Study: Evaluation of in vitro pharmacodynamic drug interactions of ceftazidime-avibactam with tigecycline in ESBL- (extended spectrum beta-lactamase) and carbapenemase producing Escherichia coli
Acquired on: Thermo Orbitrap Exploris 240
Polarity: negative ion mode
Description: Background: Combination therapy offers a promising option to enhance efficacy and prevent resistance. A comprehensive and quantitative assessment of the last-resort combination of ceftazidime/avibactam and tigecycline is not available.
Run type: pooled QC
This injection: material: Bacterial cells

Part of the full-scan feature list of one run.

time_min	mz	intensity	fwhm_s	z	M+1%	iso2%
5.78	123.902	4.2e5	51	-	-	-
5.81	61.018	2.0e6	4	-	-	-
5.82	296.074	5.4e5	9	1	8	-
5.83	156.991	5.0e5	6	-	-	-
5.83	269.055	1.9e5	9	1	10	30
5.84	141.017	1.6e6	14	-	-	-
5.84	154.058	3.8e5	6	-	-	-
5.86	184.919	1.5e5	19	-	-	-
5.86	179.038	9.1e4	8	-	-	-
5.87	180.924	1.0e6	18	1	4	41
5.87	233.078	2.8e5	9	1	8	-
5.88	176.093	1.4e6	5	-	-	-
5.88	243.967	8.6e4	82	-	-	-
5.89	143.046	9.0e4	8	-	-	-
5.91	73.030	4.8e5	9	-	-	-
5.92	156.991	5.1e5	6	-	-	-
5.92	155.874	1.2e5	49	-	-	-
5.94	240.970	1.1e6	58	-	-	-
5.95	221.801	1.6e6	11	-	-	-
5.96	227.794	2.6e5	41	-	-	-
5.97	176.093	1.9e6	5	1	7	1
5.97	102.056	1.8e5	14	-	-	-
5.98	201.026	1.1e6	100	-	-	-
5.98	136.863	7.3e5	16	-	-	-
5.98	162.077	1.1e5	11	-	-	-
5.99	225.796	1.1e6	36	-	-	-
5.99	89.024	6.5e5	40	1	3	-
6.00	213.125	1.0e5	16	-	-	-
6.00	179.038	8.6e4	6	-	-	-
6.01	134.865	1.7e6	73	-	-	-
6.01	138.860	1.4e5	47	-	-	-
6.03	234.976	4.0e5	81	-	-	-
6.03	269.212	1.4e5	178	-	-	-
6.03	106.041	1.3e5	2	-	-	-
6.04	187.109	1.6e5	8	1	13	-
6.04	217.120	1.4e5	15	-	-	-
6.05	242.967	6.1e5	91	-	-	-
6.05	231.979	1.2e5	77	-	-	-
6.06	170.833	3.4e5	2	-	-	-
6.07	154.058	1.0e6	13	-	-	-
